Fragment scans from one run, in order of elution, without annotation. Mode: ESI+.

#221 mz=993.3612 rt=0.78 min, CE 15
[
993.347 [999]
925.563 [336]
874.064 [266]
965.379 [238]
967.625 [238]
787.773 [234]
901.942 [226]
987.713 [196]
952.567 [189]
853.546 [182]
892.801 [170]
801.080 [160]
979.902 [160]
876.486 [139]
920.747 [137]
991.706 [133]
939.063 [131]
962.123 [129]
879.304 [125]
751.753 [124]
985.773 [122]
872.685 [120]
]

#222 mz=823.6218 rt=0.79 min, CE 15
[
823.620 [999]
789.681 [940]
726.341 [822]
715.904 [622]
776.037 [621]
696.698 [468]
810.202 [457]
805.354 [333]
615.657 [301]
767.208 [276]
732.375 [269]
739.819 [266]
656.452 [252]
713.959 [243]
789.520 [242]
562.691 [240]
781.565 [229]
765.125 [219]
652.184 [219]
795.034 [217]
675.718 [214]
719.926 [201]
]

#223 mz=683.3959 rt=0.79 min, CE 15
[
654.320 [999]
593.737 [764]
587.867 [746]
661.610 [701]
623.610 [638]
549.222 [607]
656.176 [535]
542.501 [492]
476.540 [476]
453.187 [451]
578.812 [435]
407.174 [348]
485.873 [318]
276.072 [313]
462.212 [307]
429.090 [277]
354.252 [275]
174.163 [271]
439.044 [262]
669.527 [262]
561.289 [246]
589.795 [239]
]

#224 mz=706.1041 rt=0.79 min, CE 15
[
642.190 [999]
644.774 [710]
517.089 [680]
622.262 [662]
648.773 [622]
671.672 [530]
675.826 [477]
456.789 [465]
577.620 [414]
697.960 [410]
84.077 [404]
592.327 [398]
385.817 [386]
585.895 [386]
675.437 [356]
473.027 [354]
673.378 [349]
479.861 [342]
488.731 [326]
595.842 [312]
597.258 [312]
479.198 [303]
]

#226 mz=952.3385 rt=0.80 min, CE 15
[
828.394 [999]
952.342 [915]
876.632 [855]
832.089 [795]
845.459 [795]
930.062 [772]
941.968 [707]
872.586 [697]
770.715 [693]
921.105 [666]
643.586 [640]
796.202 [637]
845.144 [631]
927.369 [599]
811.511 [597]
906.902 [594]
929.419 [590]
861.455 [571]
907.083 [566]
863.267 [557]
950.066 [554]
842.452 [545]
]

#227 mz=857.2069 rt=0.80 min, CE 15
[
761.625 [999]
836.931 [997]
771.431 [838]
756.598 [827]
857.199 [787]
822.610 [726]
797.911 [704]
779.561 [690]
790.831 [638]
709.879 [610]
848.967 [566]
808.179 [505]
798.378 [494]
641.368 [471]
817.228 [465]
783.393 [464]
808.038 [463]
821.972 [458]
773.926 [409]
811.887 [393]
841.869 [367]
804.044 [364]
]

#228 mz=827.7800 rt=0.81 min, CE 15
[
801.880 [999]
810.795 [851]
768.863 [784]
816.075 [717]
773.651 [672]
730.211 [551]
745.982 [539]
769.023 [531]
811.251 [523]
803.403 [483]
823.477 [479]
747.404 [467]
652.664 [460]
711.235 [449]
827.771 [447]
788.432 [439]
658.284 [438]
715.713 [433]
797.465 [402]
720.524 [393]
767.811 [332]
129.097 [329]
]

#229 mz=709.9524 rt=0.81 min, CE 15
[
533.258 [999]
129.096 [919]
672.554 [826]
568.834 [536]
682.340 [534]
505.977 [486]
472.793 [453]
501.206 [376]
523.228 [371]
696.028 [360]
538.108 [357]
703.361 [343]
594.856 [329]
667.728 [327]
678.618 [317]
612.716 [315]
597.012 [313]
655.765 [294]
582.363 [289]
661.380 [276]
633.768 [273]
416.145 [268]
]

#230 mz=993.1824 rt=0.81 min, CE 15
[
976.389 [999]
877.959 [897]
954.957 [683]
975.506 [657]
985.412 [641]
818.163 [612]
920.853 [583]
867.782 [554]
739.831 [551]
949.108 [548]
910.190 [532]
993.181 [515]
961.350 [496]
796.335 [488]
904.277 [469]
991.215 [453]
956.063 [444]
730.243 [419]
990.843 [409]
987.337 [395]
937.503 [387]
904.880 [386]
]

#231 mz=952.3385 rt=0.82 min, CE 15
[
851.275 [999]
952.339 [969]
927.424 [865]
879.521 [764]
950.081 [729]
899.435 [525]
913.526 [502]
874.117 [460]
783.867 [456]
940.289 [430]
917.625 [408]
891.227 [400]
896.419 [367]
939.438 [364]
882.241 [340]
950.679 [338]
813.129 [321]
866.038 [313]
787.726 [301]
895.037 [293]
921.678 [280]
834.347 [274]
]

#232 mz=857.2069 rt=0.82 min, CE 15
[
857.207 [999]
804.547 [994]
784.790 [882]
763.801 [838]
773.024 [729]
843.065 [667]
854.876 [657]
784.968 [586]
824.486 [586]
823.000 [537]
753.072 [528]
722.454 [513]
827.504 [491]
823.182 [427]
845.695 [421]
715.754 [399]
796.061 [377]
824.683 [372]
838.378 [364]
780.507 [357]
851.033 [351]
775.865 [350]
]

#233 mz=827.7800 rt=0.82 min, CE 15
[
779.846 [999]
793.158 [941]
767.050 [780]
789.377 [624]
740.980 [623]
685.737 [614]
670.450 [591]
727.748 [481]
747.977 [462]
799.202 [457]
790.821 [449]
642.883 [446]
740.253 [440]
763.457 [416]
770.803 [395]
751.246 [354]
749.078 [332]
827.780 [305]
747.432 [280]
752.419 [265]
775.468 [259]
787.033 [252]
]

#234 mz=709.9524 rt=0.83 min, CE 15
[
629.731 [999]
650.119 [754]
685.490 [539]
687.977 [508]
500.808 [438]
677.526 [410]
551.519 [401]
655.974 [391]
696.517 [272]
129.096 [271]
539.131 [271]
486.577 [269]
647.373 [254]
683.639 [251]
570.551 [239]
569.911 [230]
631.599 [219]
619.942 [207]
663.768 [207]
709.957 [207]
680.376 [205]
677.855 [199]
]

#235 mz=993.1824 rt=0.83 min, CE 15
[
908.117 [999]
885.892 [942]
960.971 [799]
951.638 [753]
909.051 [735]
732.435 [574]
882.372 [562]
963.725 [549]
988.194 [540]
990.572 [537]
975.956 [535]
871.370 [523]
963.315 [512]
946.177 [482]
902.777 [473]
943.124 [459]
910.518 [432]
989.743 [409]
950.848 [401]
993.181 [397]
909.374 [382]
959.249 [376]
]

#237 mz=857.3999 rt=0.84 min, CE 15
[
769.429 [999]
737.625 [902]
791.712 [851]
848.340 [745]
725.048 [717]
752.035 [663]
751.938 [657]
821.427 [638]
736.548 [632]
823.226 [603]
756.414 [598]
807.964 [589]
789.132 [585]
821.188 [577]
772.669 [569]
807.777 [511]
734.926 [506]
832.477 [467]
785.073 [450]
709.017 [425]
798.096 [423]
753.918 [421]
]

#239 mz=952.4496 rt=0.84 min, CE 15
[
952.449 [999]
913.862 [418]
873.411 [377]
898.756 [275]
946.390 [257]
798.264 [240]
932.867 [212]
881.422 [204]
941.576 [186]
846.629 [180]
924.493 [179]
917.678 [170]
819.688 [157]
946.857 [142]
944.068 [140]
898.944 [140]
884.785 [136]
724.213 [134]
946.592 [133]
922.253 [131]
712.924 [127]
934.745 [125]
]

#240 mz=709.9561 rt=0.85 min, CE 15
[
657.468 [999]
620.964 [860]
680.795 [759]
675.269 [706]
683.708 [691]
695.553 [545]
707.491 [435]
487.791 [378]
611.794 [369]
581.440 [344]
384.420 [308]
483.561 [302]
656.655 [300]
581.137 [294]
429.837 [292]
471.054 [292]
702.049 [292]
661.571 [274]
617.990 [252]
392.962 [245]
129.095 [241]
604.794 [239]
]

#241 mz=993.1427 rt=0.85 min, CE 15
[
993.139 [999]
952.956 [595]
941.839 [487]
955.427 [456]
887.101 [433]
978.868 [419]
955.802 [349]
990.432 [342]
983.826 [323]
885.510 [321]
965.700 [300]
933.977 [292]
585.302 [291]
984.319 [288]
967.392 [274]
886.147 [264]
735.444 [261]
939.447 [259]
990.480 [257]
755.437 [254]
129.095 [252]
903.228 [248]
]

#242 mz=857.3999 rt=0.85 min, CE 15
[
788.990 [999]
770.230 [958]
741.421 [840]
759.893 [821]
800.612 [814]
829.899 [789]
810.896 [773]
857.402 [692]
822.100 [635]
828.288 [582]
854.688 [556]
817.357 [502]
754.165 [500]
751.513 [485]
825.704 [479]
605.405 [466]
84.074 [463]
775.934 [457]
841.111 [456]
855.708 [448]
617.314 [424]
748.074 [411]
]

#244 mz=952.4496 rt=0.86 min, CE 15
[
862.086 [999]
945.008 [849]
835.974 [846]
879.955 [846]
832.874 [756]
883.388 [746]
825.987 [710]
874.987 [663]
858.729 [649]
928.975 [596]
868.320 [592]
895.178 [552]
870.388 [539]
923.428 [529]
929.136 [527]
643.397 [501]
913.374 [479]
840.245 [465]
882.327 [452]
908.399 [445]
937.650 [434]
911.940 [417]
]

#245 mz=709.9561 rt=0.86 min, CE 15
[
646.634 [999]
540.235 [926]
648.465 [852]
680.550 [736]
567.092 [667]
655.521 [627]
661.155 [500]
84.073 [463]
558.404 [443]
129.096 [424]
705.049 [412]
639.066 [410]
597.260 [362]
700.633 [349]
662.223 [322]
709.953 [320]
503.222 [316]
522.780 [295]
576.376 [285]
484.211 [284]
680.371 [270]
545.226 [258]
]

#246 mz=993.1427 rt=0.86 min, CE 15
[
984.193 [999]
963.556 [842]
986.534 [822]
855.712 [809]
767.926 [699]
969.509 [591]
993.139 [585]
937.850 [576]
129.095 [568]
972.924 [560]
957.093 [515]
941.750 [477]
982.681 [462]
986.164 [449]
972.539 [440]
888.381 [431]
980.051 [410]
968.762 [405]
983.674 [405]
890.227 [403]
930.081 [403]
938.293 [396]
]

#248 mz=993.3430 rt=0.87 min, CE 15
[
993.347 [999]
959.753 [487]
940.285 [473]
953.456 [459]
967.614 [379]
956.937 [370]
877.457 [368]
965.076 [366]
918.273 [343]
965.297 [336]
934.000 [335]
925.474 [330]
928.390 [327]
888.403 [325]
832.705 [323]
967.960 [322]
866.372 [322]
944.524 [310]
987.386 [301]
958.173 [298]
940.920 [293]
926.204 [293]
]

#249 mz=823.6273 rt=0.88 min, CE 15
[
764.612 [999]
793.397 [961]
777.273 [791]
654.551 [714]
713.851 [667]
717.964 [638]
823.636 [635]
774.273 [558]
751.654 [505]
789.936 [501]
814.168 [480]
748.413 [478]
631.440 [449]
799.645 [447]
728.380 [420]
823.619 [410]
800.874 [403]
746.373 [388]
812.331 [381]
796.103 [370]
817.079 [370]
704.058 [358]
]

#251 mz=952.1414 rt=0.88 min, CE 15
[
828.471 [999]
950.543 [697]
939.449 [693]
822.405 [629]
802.246 [590]
921.768 [545]
916.685 [517]
875.086 [430]
838.314 [429]
815.460 [383]
884.497 [376]
827.244 [372]
911.271 [364]
925.808 [345]
938.361 [338]
867.332 [329]
952.153 [325]
879.562 [310]
914.359 [287]
944.914 [287]
865.091 [281]
909.814 [278]
]

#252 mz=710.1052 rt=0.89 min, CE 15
[
620.060 [999]
623.004 [951]
667.402 [883]
576.985 [637]
366.821 [549]
638.893 [543]
612.529 [526]
568.982 [519]
602.724 [508]
626.147 [505]
599.398 [448]
574.977 [406]
704.263 [395]
578.505 [394]
557.499 [383]
612.368 [380]
582.242 [341]
694.966 [315]
686.104 [309]
678.925 [299]
705.772 [298]
403.413 [290]
]

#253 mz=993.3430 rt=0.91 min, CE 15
[
993.341 [999]
826.314 [891]
857.304 [872]
882.189 [856]
988.739 [820]
878.040 [751]
979.069 [731]
972.497 [565]
968.166 [534]
980.973 [511]
988.432 [510]
977.448 [481]
910.436 [477]
932.096 [459]
897.915 [421]
986.294 [416]
986.704 [403]
977.085 [389]
861.301 [387]
989.037 [379]
962.985 [374]
944.611 [373]
]

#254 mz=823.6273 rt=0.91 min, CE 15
[
823.624 [999]
783.715 [640]
778.605 [603]
742.008 [587]
755.134 [477]
775.982 [442]
751.352 [426]
655.519 [408]
755.047 [398]
772.970 [398]
784.492 [361]
748.466 [351]
769.120 [347]
766.995 [342]
768.341 [330]
726.672 [305]
803.916 [261]
524.439 [260]
677.133 [253]
821.489 [252]
672.681 [249]
787.306 [248]
]

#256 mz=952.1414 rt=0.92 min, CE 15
[
816.589 [999]
877.092 [927]
853.696 [862]
856.680 [812]
944.275 [799]
948.578 [782]
942.079 [778]
896.690 [717]
948.380 [660]
827.758 [559]
811.480 [556]
935.419 [555]
880.371 [552]
874.652 [536]
947.790 [534]
881.298 [527]
833.903 [500]
874.322 [500]
846.456 [435]
851.376 [435]
934.116 [431]
882.316 [423]
]

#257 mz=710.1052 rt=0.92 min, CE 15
[
552.611 [999]
645.512 [950]
648.069 [898]
600.065 [791]
657.579 [710]
710.104 [700]
598.963 [657]
604.250 [619]
545.846 [618]
628.499 [571]
604.693 [565]
84.074 [554]
618.611 [539]
569.843 [522]
699.127 [517]
685.062 [503]
612.535 [445]
629.572 [422]
547.094 [404]
655.745 [404]
666.146 [404]
562.245 [390]
]

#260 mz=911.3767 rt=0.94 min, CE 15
[
896.160 [999]
876.918 [734]
849.493 [661]
875.952 [648]
787.449 [606]
756.386 [591]
823.567 [576]
798.682 [574]
825.581 [569]
908.154 [529]
887.733 [520]
775.462 [520]
904.187 [516]
843.048 [496]
904.116 [490]
840.545 [485]
816.713 [468]
825.874 [468]
907.513 [462]
812.044 [461]
814.925 [447]
887.960 [446]
]

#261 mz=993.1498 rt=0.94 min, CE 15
[
864.324 [999]
925.931 [884]
991.064 [844]
898.926 [808]
857.497 [799]
863.845 [761]
887.251 [745]
931.597 [733]
766.619 [703]
886.197 [693]
907.799 [599]
821.583 [576]
940.269 [548]
900.471 [542]
917.733 [511]
965.917 [457]
966.420 [391]
885.379 [387]
991.561 [387]
831.053 [383]
861.322 [378]
965.788 [377]
]

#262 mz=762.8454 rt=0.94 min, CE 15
[
697.429 [999]
652.026 [807]
115.931 [800]
709.657 [775]
724.538 [714]
731.343 [711]
677.690 [703]
652.581 [661]
696.932 [623]
762.853 [602]
614.543 [554]
696.326 [530]
689.710 [475]
585.554 [430]
646.940 [409]
602.010 [408]
662.487 [388]
434.443 [386]
696.034 [380]
698.514 [380]
525.831 [373]
553.548 [359]
]

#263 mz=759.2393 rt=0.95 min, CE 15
[
682.699 [999]
668.057 [997]
641.444 [835]
745.094 [815]
683.081 [785]
706.414 [780]
650.017 [724]
703.453 [716]
730.149 [642]
752.313 [632]
674.964 [631]
588.359 [550]
691.863 [524]
533.944 [519]
755.655 [518]
674.697 [512]
602.341 [477]
680.200 [428]
704.940 [419]
600.368 [402]
674.403 [375]
629.603 [375]
]

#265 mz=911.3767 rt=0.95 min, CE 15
[
897.139 [999]
877.368 [959]
793.687 [918]
588.434 [681]
820.471 [634]
904.693 [535]
829.239 [521]
792.826 [515]
855.175 [505]
849.879 [501]
841.251 [500]
870.562 [491]
814.841 [465]
872.733 [462]
819.348 [426]
902.597 [416]
898.225 [391]
869.147 [388]
886.058 [370]
800.669 [358]
829.197 [341]
722.052 [338]
]

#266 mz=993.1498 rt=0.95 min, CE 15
[
936.867 [999]
951.886 [930]
883.678 [834]
977.117 [793]
960.507 [701]
898.629 [671]
987.269 [644]
874.290 [609]
886.414 [602]
904.140 [601]
906.384 [524]
829.546 [509]
967.272 [472]
850.716 [463]
816.135 [444]
991.627 [415]
952.518 [402]
837.135 [385]
991.102 [369]
987.326 [367]
972.940 [359]
831.871 [356]
]

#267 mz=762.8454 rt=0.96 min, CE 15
[
500.873 [999]
532.481 [977]
468.201 [946]
565.617 [739]
620.864 [644]
702.181 [566]
720.510 [535]
601.346 [497]
662.074 [497]
549.579 [475]
565.052 [470]
720.667 [410]
555.497 [382]
84.074 [348]
439.688 [340]
585.669 [333]
365.823 [331]
430.339 [322]
473.352 [322]
583.930 [319]
647.507 [311]
603.312 [308]
]

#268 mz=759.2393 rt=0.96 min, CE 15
[
618.294 [999]
680.022 [851]
650.175 [836]
666.082 [816]
671.633 [695]
708.552 [684]
707.846 [681]
724.631 [615]
609.354 [568]
713.827 [553]
727.635 [529]
655.563 [520]
556.453 [483]
709.603 [477]
725.349 [475]
678.876 [422]
632.034 [411]
675.262 [380]
639.617 [372]
571.270 [369]
698.786 [353]
756.063 [346]
]

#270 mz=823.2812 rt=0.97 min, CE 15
[
798.072 [999]
771.848 [825]
773.041 [728]
78.047 [621]
756.989 [602]
659.608 [592]
809.563 [590]
730.767 [567]
786.956 [547]
640.996 [513]
787.659 [499]
564.463 [496]
765.329 [469]
823.289 [464]
699.901 [454]
707.422 [454]
631.413 [443]
69.886 [422]
66.043 [422]
803.580 [418]
806.219 [398]
731.743 [392]
]

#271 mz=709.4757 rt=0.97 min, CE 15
[
367.114 [999]
693.198 [844]
688.076 [633]
636.861 [624]
616.686 [604]
608.652 [552]
575.636 [538]
707.386 [494]
702.647 [456]
627.931 [382]
599.560 [357]
709.481 [331]
626.874 [323]
601.327 [311]
631.126 [304]
679.161 [303]
688.648 [286]
627.288 [284]
533.644 [280]
598.391 [261]
707.245 [247]
472.490 [245]
]

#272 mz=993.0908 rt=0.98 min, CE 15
[
882.914 [999]
898.268 [771]
916.294 [736]
977.626 [726]
962.693 [725]
837.726 [722]
980.025 [566]
827.364 [559]
953.940 [534]
934.806 [524]
925.316 [514]
896.023 [490]
971.200 [484]
990.042 [459]
841.536 [444]
936.243 [431]
984.274 [422]
873.321 [418]
989.379 [401]
967.784 [392]
909.636 [369]
947.050 [351]
]

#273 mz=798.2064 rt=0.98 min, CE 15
[
740.073 [999]
745.848 [725]
750.500 [616]
682.100 [607]
676.475 [586]
729.420 [582]
745.595 [577]
747.916 [522]
795.844 [491]
770.654 [463]
690.987 [395]
776.939 [386]
786.098 [381]
702.072 [333]
736.900 [327]
778.800 [289]
664.269 [283]
661.824 [281]
722.853 [273]
760.149 [265]
692.884 [250]
737.037 [249]
]

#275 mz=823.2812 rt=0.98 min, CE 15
[
769.820 [999]
738.948 [941]
744.306 [737]
778.234 [712]
759.199 [706]
746.885 [700]
717.772 [686]
808.404 [659]
724.358 [654]
815.292 [606]
715.372 [601]
733.802 [591]
759.230 [577]
806.800 [577]
744.915 [535]
767.454 [505]
774.884 [467]
815.778 [431]
770.682 [408]
610.389 [401]
795.552 [390]
813.449 [390]
]

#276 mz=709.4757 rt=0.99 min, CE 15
[
367.114 [999]
693.203 [709]
628.568 [333]
578.913 [255]
586.532 [250]
694.200 [246]
675.444 [238]
652.321 [221]
684.446 [216]
598.637 [214]
630.139 [172]
674.518 [160]
550.382 [152]
650.436 [147]
565.975 [146]
639.461 [135]
604.188 [134]
602.978 [133]
584.903 [129]
691.628 [129]
582.707 [125]
617.491 [123]
]

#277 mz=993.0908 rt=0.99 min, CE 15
[
908.140 [999]
988.704 [736]
848.888 [703]
972.619 [654]
893.472 [618]
900.996 [595]
966.083 [595]
870.294 [591]
947.920 [588]
960.716 [545]
909.628 [483]
949.359 [478]
991.043 [448]
924.011 [407]
633.693 [396]
931.082 [395]
916.034 [382]
894.905 [379]
985.256 [355]
887.972 [328]
928.483 [321]
967.511 [286]
]

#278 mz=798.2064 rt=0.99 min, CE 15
[
735.710 [999]
691.548 [905]
741.643 [848]
723.897 [830]
780.448 [681]
759.595 [619]
781.154 [605]
607.554 [524]
713.564 [477]
726.713 [448]
786.423 [436]
748.881 [412]
738.919 [380]
698.884 [371]
747.048 [371]
643.488 [336]
779.210 [318]
641.048 [309]
646.711 [277]
787.651 [269]
776.372 [248]
734.867 [246]
]

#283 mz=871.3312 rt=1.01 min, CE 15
[
864.964 [999]
785.586 [898]
776.799 [894]
773.224 [858]
844.604 [784]
821.289 [763]
799.237 [758]
839.117 [738]
737.351 [717]
854.632 [710]
822.762 [667]
862.593 [640]
849.102 [633]
776.442 [586]
862.633 [566]
847.107 [499]
811.264 [498]
837.287 [495]
773.150 [484]
814.977 [476]
793.429 [465]
816.910 [457]
]

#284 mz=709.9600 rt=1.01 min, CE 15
[
367.112 [999]
693.198 [563]
694.210 [231]
638.651 [228]
622.451 [221]
368.117 [195]
706.253 [192]
633.363 [151]
704.714 [133]
638.926 [130]
631.275 [130]
528.127 [116]
585.044 [116]
685.948 [107]
686.490 [106]
429.457 [104]
607.508 [102]
560.428 [98]
675.016 [95]
563.858 [93]
654.652 [91]
643.037 [88]
]

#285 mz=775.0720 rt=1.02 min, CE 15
[
676.640 [999]
687.222 [822]
743.245 [766]
698.471 [701]
667.378 [579]
701.244 [564]
770.096 [558]
626.396 [506]
684.839 [498]
706.925 [475]
589.139 [455]
698.002 [441]
723.710 [441]
618.231 [429]
658.450 [417]
668.163 [392]
660.739 [383]
571.307 [354]
574.741 [347]
699.999 [345]
522.568 [340]
684.942 [324]
]

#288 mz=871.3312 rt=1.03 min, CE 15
[
771.140 [999]
862.434 [891]
815.992 [842]
860.290 [834]
824.672 [786]
769.385 [755]
799.876 [694]
817.108 [677]
760.215 [656]
782.668 [535]
731.215 [512]
713.723 [492]
763.872 [475]
732.014 [469]
798.886 [460]
725.631 [449]
739.542 [422]
792.542 [405]
846.672 [397]
814.449 [393]
720.737 [376]
755.057 [374]
]

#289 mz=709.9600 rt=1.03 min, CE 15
[
367.112 [999]
693.202 [631]
676.906 [266]
694.206 [253]
368.116 [190]
327.080 [83]
651.019 [81]
695.204 [70]
556.839 [59]
707.382 [59]
605.432 [56]
690.948 [54]
517.851 [52]
611.785 [47]
615.926 [46]
240.098 [44]
696.772 [42]
652.078 [40]
594.175 [40]
541.497 [35]
612.128 [35]
703.028 [34]
]

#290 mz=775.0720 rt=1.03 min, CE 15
[
766.217 [999]
733.096 [502]
745.255 [485]
680.708 [422]
762.668 [418]
623.293 [402]
697.521 [398]
770.497 [388]
621.889 [385]
739.853 [359]
600.935 [349]
707.698 [342]
768.499 [319]
667.194 [304]
702.927 [295]
772.244 [274]
635.255 [272]
754.212 [262]
751.611 [256]
757.616 [245]
685.970 [244]
691.819 [239]
]

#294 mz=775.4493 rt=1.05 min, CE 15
[
722.941 [999]
740.162 [693]
768.189 [639]
669.307 [592]
704.610 [536]
725.044 [520]
682.433 [493]
677.368 [484]
745.569 [455]
649.561 [444]
685.319 [418]
726.097 [396]
656.357 [326]
667.403 [311]
634.331 [297]
688.493 [297]
658.725 [279]
625.800 [265]
764.091 [260]
604.781 [250]
725.817 [248]
605.261 [238]
]

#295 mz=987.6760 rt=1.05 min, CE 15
[
873.844 [999]
882.778 [735]
935.410 [728]
985.688 [585]
947.759 [548]
785.274 [489]
920.640 [465]
954.541 [424]
923.258 [422]
942.507 [414]
866.268 [394]
984.736 [373]
982.566 [370]
921.030 [356]
965.904 [351]
958.101 [342]
833.246 [340]
976.724 [336]
964.464 [329]
913.382 [326]
961.211 [324]
985.905 [310]
]

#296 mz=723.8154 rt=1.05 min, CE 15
[
584.037 [999]
529.733 [793]
675.580 [724]
464.046 [681]
619.325 [664]
599.897 [558]
627.144 [527]
546.397 [519]
683.940 [513]
521.509 [484]
524.370 [474]
679.738 [449]
617.528 [441]
700.115 [423]
561.458 [415]
570.315 [413]
710.508 [392]
416.807 [391]
585.791 [389]
581.243 [384]
84.074 [382]
516.016 [375]
]

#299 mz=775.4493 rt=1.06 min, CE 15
[
748.605 [999]
694.802 [832]
755.111 [699]
671.223 [649]
760.405 [547]
757.537 [495]
644.208 [492]
629.047 [482]
673.155 [479]
709.953 [465]
657.554 [403]
702.261 [396]
678.681 [381]
645.263 [371]
750.118 [369]
695.266 [358]
595.376 [357]
757.381 [340]
768.181 [329]
740.607 [326]
642.977 [297]
678.484 [286]
]

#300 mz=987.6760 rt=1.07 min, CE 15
[
802.524 [999]
877.321 [715]
929.526 [707]
876.337 [665]
977.275 [644]
877.686 [582]
856.411 [540]
805.843 [504]
973.180 [440]
955.085 [413]
943.636 [368]
921.320 [337]
882.467 [337]
965.671 [317]
844.108 [316]
981.495 [298]
970.122 [283]
742.157 [258]
667.098 [250]
984.026 [231]
984.613 [222]
962.286 [201]
]

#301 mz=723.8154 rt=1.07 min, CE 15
[
595.150 [999]
572.040 [687]
546.750 [533]
608.125 [512]
620.384 [489]
659.060 [475]
674.672 [473]
656.993 [462]
721.833 [458]
723.811 [443]
492.376 [404]
707.736 [400]
671.130 [388]
535.224 [384]
528.097 [365]
589.318 [359]
671.281 [359]
395.805 [347]
580.838 [343]
672.739 [336]
679.993 [317]
720.322 [314]
]

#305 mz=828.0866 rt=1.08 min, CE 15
[
795.480 [999]
720.570 [973]
788.820 [925]
775.313 [869]
796.262 [865]
723.175 [836]
736.342 [818]
761.728 [766]
763.765 [706]
703.072 [634]
731.222 [629]
752.792 [614]
777.258 [587]
762.920 [586]
762.618 [569]
791.283 [539]
722.754 [508]
649.923 [453]
754.878 [416]
694.361 [385]
732.243 [371]
771.355 [367]
]

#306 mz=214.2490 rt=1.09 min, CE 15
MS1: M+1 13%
[
214.247 [999]
118.045 [328]
189.058 [128]
201.104 [106]
105.039 [84]
162.094 [74]
172.179 [60]
107.055 [58]
147.068 [53]
106.044 [51]
]

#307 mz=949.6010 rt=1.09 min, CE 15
[
827.456 [999]
903.524 [988]
923.481 [849]
820.183 [811]
814.369 [744]
920.818 [716]
850.805 [670]
898.438 [655]
944.932 [646]
847.057 [643]
848.578 [639]
522.750 [598]
934.819 [576]
944.833 [525]
945.797 [523]
941.867 [500]
904.016 [455]
913.758 [448]
945.619 [446]
912.564 [443]
872.247 [434]
838.181 [433]
]

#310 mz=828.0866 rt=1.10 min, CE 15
[
715.570 [999]
733.197 [963]
802.076 [921]
763.087 [796]
708.344 [762]
792.280 [730]
804.483 [695]
809.236 [689]
757.249 [660]
800.327 [614]
809.941 [608]
744.432 [588]
744.623 [570]
701.263 [564]
648.062 [533]
812.154 [523]
810.245 [521]
129.096 [501]
672.221 [482]
794.386 [458]
746.216 [425]
770.739 [425]
]

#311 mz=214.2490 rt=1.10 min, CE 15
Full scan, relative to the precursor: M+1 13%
[
214.247 [999]
214.253 [347]
189.109 [124]
186.074 [95]
93.062 [91]
71.077 [82]
196.089 [82]
158.095 [75]
150.123 [69]
122.063 [60]
169.061 [58]
186.083 [53]
185.030 [44]
]

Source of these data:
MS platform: Waters SYNAPT G2-S
